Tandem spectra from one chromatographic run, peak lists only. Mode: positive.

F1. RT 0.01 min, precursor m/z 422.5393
393.973	12
331.950	6
290.014	7
185.031	9
167.023	50
149.012	100
137.011	8
134.995	6
131.002	99
116.985	8
98.976	12

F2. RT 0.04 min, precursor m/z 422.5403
311.952	7
290.929	8
185.032	8
167.023	31
149.012	100
131.001	70
120.979	6
116.983	7
112.991	11
100.989	10
98.975	14

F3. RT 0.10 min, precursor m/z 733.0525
645.010	7
644.009	52
623.031	15
622.030	100
602.028	9
397.030	7
386.021	9
377.018	36
376.983	9
167.023	29
149.012	47
131.001	30
115.038	9

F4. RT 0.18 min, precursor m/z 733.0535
645.010	6
644.010	46
623.028	14
622.027	100
602.028	8
397.035	7
386.022	7
377.018	36
167.021	20
149.012	36
131.001	34

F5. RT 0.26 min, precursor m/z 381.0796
297.026	4
257.054	4
255.015	8
239.044	7
205.068	24
204.056	4
203.052	100
202.060	38
201.052	54
200.044	35
193.053	4
192.047	17
191.040	11
189.007	4
183.042	4
182.033	5
171.042	9
170.035	7
165.042	7
164.034	6
156.037	17
155.028	11
150.037	5
138.036	5
129.031	7
127.039	5

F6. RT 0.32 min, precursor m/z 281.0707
239.044	7
221.030	8
219.020	11
218.993	9
207.016	6
195.017	6
191.022	6
189.007	12
188.977	6
186.969	9
177.002	8
168.966	7
167.025	6
165.986	10
164.984	100
162.968	15
150.968	6
146.998	5
146.973	11
144.957	9
134.995	6
134.974	13
132.957	11
128.964	7
116.963	23
110.975	7
98.974	12
85.028	9

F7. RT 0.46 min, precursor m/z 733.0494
697.988	8
645.014	7
644.013	65
643.942	6
623.036	15
622.029	100
602.029	9
377.020	38
376.750	7
167.022	15
149.012	39
131.000	22

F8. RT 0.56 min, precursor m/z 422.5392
415.972	15
393.969	10
377.023	8
351.959	11
223.049	8
167.023	40
149.012	69
134.995	8
131.000	100
119.002	10
116.988	8
98.975	14
82.981	8

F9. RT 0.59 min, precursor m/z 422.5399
393.959	11
377.016	11
373.969	12
291.945	9
290.924	10
289.941	8
247.932	8
167.023	74
149.012	100
131.001	89
112.991	13
98.974	12

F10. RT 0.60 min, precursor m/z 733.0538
645.017	6
644.009	38
623.035	20
622.030	100
602.026	8
386.024	8
377.020	35
167.022	19
149.012	34
131.002	23
115.036	5

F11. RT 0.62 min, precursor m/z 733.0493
698.004	4
645.017	7
644.010	53
641.002	4
624.035	4
623.034	11
622.030	100
602.021	9
386.018	14
377.017	28
223.047	4
167.023	25
149.012	30
131.002	21
115.035	5

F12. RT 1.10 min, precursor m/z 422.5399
414.966	8
411.993	7
393.984	8
349.964	7
331.951	10
311.941	7
289.942	8
223.053	10
167.023	70
149.012	100
134.997	6
132.006	9
131.002	92
116.985	13
112.991	22
100.989	9
100.975	7
98.975	11

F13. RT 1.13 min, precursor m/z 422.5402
415.973	7
413.977	8
393.973	11
353.959	7
311.950	7
292.927	6
212.912	7
167.024	41
149.011	100
131.002	59
116.985	8
112.990	7
98.974	10

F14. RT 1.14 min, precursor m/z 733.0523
644.008	33
640.998	6
624.032	6
623.030	20
622.029	100
602.014	8
397.030	8
386.026	10
377.021	31
185.037	6
167.021	20
149.011	43
131.001	23
115.038	6

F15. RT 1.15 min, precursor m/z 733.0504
697.992	5
644.012	39
623.030	12
622.031	100
602.026	13
386.024	11
377.020	43
223.057	8
167.020	23
149.013	31
131.000	27
115.037	8

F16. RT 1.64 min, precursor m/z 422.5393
415.978	7
393.965	9
377.022	7
351.958	9
328.001	11
297.994	7
223.052	10
169.026	7
167.022	47
149.013	100
134.995	10
131.002	76
118.998	7
112.991	14
98.977	9
58.962	7

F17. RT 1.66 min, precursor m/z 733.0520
645.008	9
644.012	42
641.016	8
623.030	15
622.029	100
602.023	8
397.027	9
386.017	7
377.019	45
223.048	5
169.016	5
167.022	34
149.013	37
134.998	5
131.002	18

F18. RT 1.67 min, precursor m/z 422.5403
415.976	17
413.980	12
393.973	22
377.015	8
205.039	11
185.035	11
167.021	40
150.015	9
149.012	100
131.001	81
116.982	14
112.993	17
98.974	20
58.960	8

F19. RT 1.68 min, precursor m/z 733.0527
644.011	48
623.033	14
622.031	100
602.022	16
386.022	12
377.017	35
167.023	39
149.014	31
131.001	28
115.035	7

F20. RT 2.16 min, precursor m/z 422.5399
415.979	7
413.979	10
393.971	16
377.021	8
331.952	16
298.995	8
223.050	14
167.023	58
153.005	9
149.012	96
134.997	8
132.004	7
131.001	100
116.983	7
98.976	6
58.964	7

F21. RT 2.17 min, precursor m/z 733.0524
644.014	48
641.001	4
623.035	25
622.029	100
602.014	12
582.016	5
397.031	5
386.020	8
377.019	44
167.022	29
149.012	47
131.001	20
115.038	5

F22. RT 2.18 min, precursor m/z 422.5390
331.952	5
169.019	7
167.022	51
151.015	6
149.013	100
140.067	5
137.014	5
131.001	77
116.987	7
112.992	9
100.993	10
98.974	12

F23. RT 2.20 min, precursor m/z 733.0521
697.992	8
644.013	31
623.034	15
622.030	100
602.023	9
397.025	4
386.024	7
377.017	22
376.379	4
167.023	31
149.012	27
131.001	25
115.036	7
112.992	5

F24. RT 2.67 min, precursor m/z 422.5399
413.976	6
393.970	9
331.949	5
311.947	8
167.024	54
149.013	100
134.999	7
131.002	86
112.990	16
100.992	5
98.976	6

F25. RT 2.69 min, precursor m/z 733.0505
645.010	7
644.011	41
623.032	14
622.028	100
602.018	7
386.018	7
377.017	62
223.050	7
167.023	30
149.012	38
131.001	37

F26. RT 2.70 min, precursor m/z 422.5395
415.977	13
413.977	7
393.971	17
377.022	6
373.962	8
331.956	11
317.994	5
289.942	8
167.023	44
149.011	100
131.002	88
119.002	8
116.984	6
112.991	19
100.991	10
98.973	6

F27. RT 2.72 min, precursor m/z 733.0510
644.010	36
641.503	6
623.031	16
622.033	100
603.034	6
602.022	16
397.031	8
386.017	8
377.016	43
185.036	5
167.023	25
149.012	54
131.002	29
115.035	10

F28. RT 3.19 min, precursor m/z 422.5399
415.974	6
393.972	13
377.014	6
351.961	7
333.939	5
331.952	8
317.995	8
309.957	6
289.944	6
287.945	9
274.934	6
258.949	6
167.022	54
149.011	100
134.995	12
131.001	99
119.003	10
112.991	17
100.991	6
98.976	11
58.962	6

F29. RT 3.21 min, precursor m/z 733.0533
698.003	4
645.008	5
644.008	17
623.034	13
622.030	100
602.029	12
601.992	5
397.029	5
386.028	8
377.017	29
167.022	25
149.012	35
131.001	25
115.034	5

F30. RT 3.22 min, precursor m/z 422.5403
415.970	6
393.967	19
327.997	8
291.932	6
269.935	11
167.023	58
167.001	7
153.003	6
149.012	99
134.996	7
132.005	7
131.001	100
118.999	9
116.986	11
112.990	8
100.992	8
98.975	14

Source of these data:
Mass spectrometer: maXis
Run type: blank
MassIVE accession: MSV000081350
